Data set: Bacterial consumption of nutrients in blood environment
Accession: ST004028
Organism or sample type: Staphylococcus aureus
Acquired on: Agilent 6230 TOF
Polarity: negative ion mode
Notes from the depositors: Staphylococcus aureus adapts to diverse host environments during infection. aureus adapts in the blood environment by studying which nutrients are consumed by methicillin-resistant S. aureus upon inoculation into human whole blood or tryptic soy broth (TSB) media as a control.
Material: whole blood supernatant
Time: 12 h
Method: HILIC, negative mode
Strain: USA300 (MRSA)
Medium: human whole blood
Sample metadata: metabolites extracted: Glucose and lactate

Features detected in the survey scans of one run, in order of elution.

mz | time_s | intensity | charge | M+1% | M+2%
240.023 | 112 | 2.2e4 | - | - | -
533.210 | 112 | 2.2e4 | - | - | -
200.095 | 112 | 1.6e4 | - | - | -
172.838 | 112 | 1.5e4 | - | - | -
785.515 | 112 | 1.3e4 | 1 | 59 | -
469.132 | 112 | 1.3e4 | - | - | -
174.836 | 112 | 1.2e4 | - | - | -
202.092 | 112 | 1.2e4 | - | - | -
94.924 | 112 | 1.0e4 | - | - | -
248.027 | 112 | 9.9e3 | - | - | -
547.221 | 112 | 9.6e3 | - | - | -
156.924 | 112 | 8.4e3 | - | - | -
849.369 | 112 | 7.0e3 | - | - | -
947.813 | 112 | 7.0e3 | - | - | -
285.047 | 112 | 6.9e3 | - | - | -
199.803 | 113 | 2.7e4 | - | - | -
771.500 | 113 | 1.8e4 | 1 | 48 | -
92.927 | 113 | 1.5e4 | - | - | -
266.976 | 113 | 1.4e4 | - | - | -
646.791 | 113 | 1.4e4 | - | - | -
495.186 | 113 | 1.1e4 | - | - | -
84.976 | 113 | 1.0e4 | - | - | -
696.353 | 113 | 9.8e3 | - | - | -
454.122 | 114 | 2.6e4 | 1 | 38 | -
367.102 | 114 | 1.6e4 | - | - | -
249.971 | 114 | 1.4e4 | - | - | -
1053.881 | 114 | 1.0e4 | - | - | -
612.283 | 114 | 9.6e3 | - | - | -
548.814 | 114 | 9.4e3 | - | - | -
744.767 | 114 | 8.5e3 | - | - | -
322.071 | 114 | 7.4e3 | - | - | -
1045.986 | 114 | 6.8e3 | - | - | -
1057.897 | 115 | 2.7e4 | - | - | -
1056.936 | 115 | 2.2e4 | - | - | -
549.233 | 115 | 1.7e4 | - | - | -
351.065 | 115 | 1.2e4 | - | - | -
682.338 | 115 | 1.2e4 | 1 | 56 | -
289.999 | 115 | 1.1e4 | - | - | -
848.752 | 115 | 1.0e4 | - | - | -
652.358 | 115 | 9.9e3 | - | - | -
621.160 | 115 | 9.5e3 | - | - | -
170.832 | 115 | 9.4e3 | - | - | -
567.245 | 115 | 9.1e3 | - | - | -
502.182 | 115 | 9.0e3 | - | - | -
387.068 | 115 | 8.6e3 | - | - | -
635.057 | 115 | 7.8e3 | - | - | -
267.053 | 115 | 6.5e3 | - | - | -
766.751 | 115 | 6.3e3 | - | - | -
358.045 | 116 | 2.5e4 | - | - | -
229.041 | 116 | 2.4e4 | - | - | -
523.189 | 116 | 2.1e4 | 1 | 39 | -
414.090 | 116 | 1.6e4 | - | - | -
265.994 | 116 | 1.6e4 | - | - | -
750.775 | 116 | 1.5e4 | - | - | -
486.110 | 116 | 1.3e4 | - | - | -
146.956 | 116 | 1.1e4 | - | - | -
530.236 | 116 | 1.0e4 | - | - | -
464.109 | 116 | 9.4e3 | - | - | -
298.031 | 116 | 9.4e3 | - | - | -
446.097 | 116 | 9.3e3 | - | - | -
284.045 | 116 | 8.5e3 | - | - | -
691.274 | 116 | 7.1e3 | - | - | -
515.275 | 116 | 6.8e3 | - | - | -
212.021 | 117 | 1.7e4 | - | - | -
146.922 | 117 | 1.6e4 | - | - | -
690.216 | 117 | 1.4e4 | - | - | -
638.341 | 117 | 1.3e4 | - | - | -
619.286 | 117 | 1.2e4 | - | - | -
810.169 | 117 | 1.2e4 | - | - | -
204.983 | 117 | 1.1e4 | - | - | -
1087.020 | 117 | 9.5e3 | - | - | -
509.201 | 117 | 9.3e3 | - | - | -
84.003 | 117 | 8.0e3 | - | - | -
908.147 | 117 | 7.6e3 | - | - | -
545.142 | 117 | 6.8e3 | - | - | -
1027.001 | 117 | 6.5e3 | - | - | -
287.050 | 118 | 1.7e4 | - | - | -
711.105 | 118 | 1.3e4 | - | - | -
809.080 | 118 | 1.3e4 | - | - | -
525.170 | 118 | 9.7e3 | - | - | -
360.044 | 118 | 9.6e3 | - | - | -
431.164 | 118 | 8.8e3 | - | - | -
1038.001 | 118 | 7.1e3 | - | - | -
701.046 | 118 | 6.6e3 | - | - | -
400.911 | 118 | 6.1e3 | - | - | -
591.148 | 119 | 3.1e4 | - | - | -
494.208 | 119 | 2.0e4 | - | - | -
340.056 | 119 | 1.9e4 | - | - | -
438.032 | 119 | 1.5e4 | - | - | -
598.277 | 119 | 1.4e4 | - | - | -
455.117 | 119 | 1.0e4 | - | - | -
612.295 | 119 | 9.3e3 | - | - | -
599.291 | 119 | 8.7e3 | - | - | -
421.113 | 119 | 7.2e3 | - | - | -
285.056 | 119 | 7.1e3 | - | - | -
582.175 | 119 | 6.8e3 | - | - | -
613.135 | 119 | 6.6e3 | - | - | -
188.019 | 119 | 6.2e3 | - | - | -
929.038 | 119 | 6.1e3 | - | - | -
263.020 | 120 | 2.3e4 | - | - | -
197.029 | 120 | 1.9e4 | - | - | -
628.286 | 120 | 1.1e4 | - | - | -
681.348 | 120 | 9.2e3 | - | - | -
255.065 | 120 | 8.5e3 | - | - | -
394.096 | 120 | 6.7e3 | - | - | -
453.134 | 121 | 1.8e4 | - | - | -
624.326 | 121 | 1.6e4 | - | - | -
649.259 | 121 | 1.6e4 | - | - | -
400.077 | 121 | 1.5e4 | - | - | -
587.263 | 121 | 1.4e4 | 1 | 46 | -
185.020 | 121 | 1.3e4 | - | - | -
348.128 | 121 | 1.3e4 | - | - | -
554.249 | 121 | 1.3e4 | - | - | -
440.114 | 121 | 1.1e4 | - | - | -
697.311 | 121 | 1.1e4 | 1 | 63 | -
485.124 | 121 | 1.0e4 | - | - | -
146.037 | 121 | 9.2e3 | - | - | -
130.992 | 121 | 6.5e3 | - | - | -
470.114 | 121 | 6.2e3 | - | - | -
450.838 | 121 | 6.2e3 | - | - | -
532.839 | 122 | 3.2e4 | - | - | -
484.106 | 122 | 3.1e4 | - | - | -
453.035 | 122 | 2.8e4 | - | - | -
439.016 | 122 | 2.2e4 | - | - | -
434.863 | 122 | 1.9e4 | - | - | -
352.965 | 122 | 1.8e4 | - | - | -
342.045 | 122 | 1.6e4 | - | - | -
223.043 | 122 | 1.6e4 | - | - | -
598.284 | 122 | 1.3e4 | - | - | -
258.075 | 122 | 1.3e4 | - | - | -
201.043 | 122 | 1.3e4 | - | - | -
181.043 | 122 | 1.3e4 | - | - | -
370.077 | 122 | 1.1e4 | - | - | -
667.329 | 122 | 1.0e4 | - | - | -
112.038 | 122 | 9.6e3 | - | - | -
381.086 | 122 | 9.4e3 | - | - | -
515.162 | 122 | 9.3e3 | - | - | -
554.821 | 122 | 8.4e3 | - | - | -
639.326 | 122 | 7.9e3 | - | - | -
369.076 | 122 | 7.9e3 | - | - | -
573.229 | 122 | 7.9e3 | - | - | -
747.239 | 122 | 7.4e3 | - | - | -
558.970 | 122 | 6.8e3 | - | - | -
572.992 | 122 | 6.7e3 | - | - | -
739.383 | 122 | 6.2e3 | - | - | -
766.752 | 122 | 6.1e3 | - | - | -
354.070 | 123 | 3.3e4 | - | - | -
597.286 | 123 | 1.9e4 | - | - | -
568.265 | 123 | 1.9e4 | - | - | -
219.044 | 123 | 1.8e4 | - | - | -
452.057 | 123 | 1.8e4 | - | - | -
212.925 | 123 | 1.6e4 | - | - | -
541.218 | 123 | 1.6e4 | - | - | -
652.798 | 123 | 1.3e4 | - | - | -
380.086 | 123 | 1.2e4 | - | - | -
292.068 | 123 | 1.2e4 | - | - | -
614.270 | 123 | 1.0e4 | - | - | -
266.979 | 123 | 9.7e3 | - | - | -
371.084 | 123 | 8.5e3 | - | - | -
711.333 | 123 | 8.3e3 | - | - | -
559.219 | 123 | 7.7e3 | - | - | -
194.030 | 123 | 7.3e3 | - | - | -
386.121 | 123 | 6.8e3 | - | - | -
274.900 | 123 | 6.3e3 | - | - | -
291.038 | 124 | 1.5e4 | - | - | -
397.108 | 124 | 8.9e3 | - | - | -
376.089 | 124 | 7.8e3 | - | - | -
753.401 | 124 | 7.5e3 | - | - | -
678.887 | 125 | 2.8e4 | - | - | -
582.281 | 125 | 1.5e4 | - | - | -
798.846 | 125 | 1.3e4 | - | - | -
366.086 | 125 | 1.0e4 | - | - | -
412.103 | 125 | 9.5e3 | - | - | -
546.261 | 125 | 8.7e3 | - | - | -
527.219 | 125 | 6.0e3 | - | - | -
263.016 | 126 | 3.1e4 | - | - | -
279.042 | 126 | 1.8e4 | - | - | -
700.869 | 126 | 1.7e4 | - | - | -
463.198 | 126 | 1.4e4 | - | - | -
180.054 | 126 | 1.3e4 | - | - | -
428.094 | 126 | 1.1e4 | - | - | -
532.253 | 126 | 1.1e4 | - | - | -
596.885 | 126 | 9.4e3 | - | - | -
358.050 | 126 | 8.6e3 | - | - | -
339.044 | 126 | 7.6e3 | - | - | -
670.321 | 126 | 6.8e3 | - | - | -
140.989 | 126 | 6.8e3 | - | - | -
174.007 | 126 | 6.7e3 | - | - | -
693.249 | 127 | 3.0e4 | 1 | 41 | -
642.298 | 127 | 1.6e4 | 1 | 44 | -
596.293 | 127 | 1.4e4 | - | - | -
286.980 | 127 | 1.3e4 | - | - | -
668.350 | 127 | 1.2e4 | - | - | -
333.063 | 127 | 1.2e4 | - | - | -
397.115 | 127 | 1.2e4 | - | - | -
650.960 | 127 | 9.9e3 | - | - | -
303.042 | 127 | 6.7e3 | - | - | -
573.237 | 127 | 6.3e3 | - | - | -
504.916 | 127 | 6.0e3 | - | - | -
498.910 | 127 | 5.9e3 | - | - | -
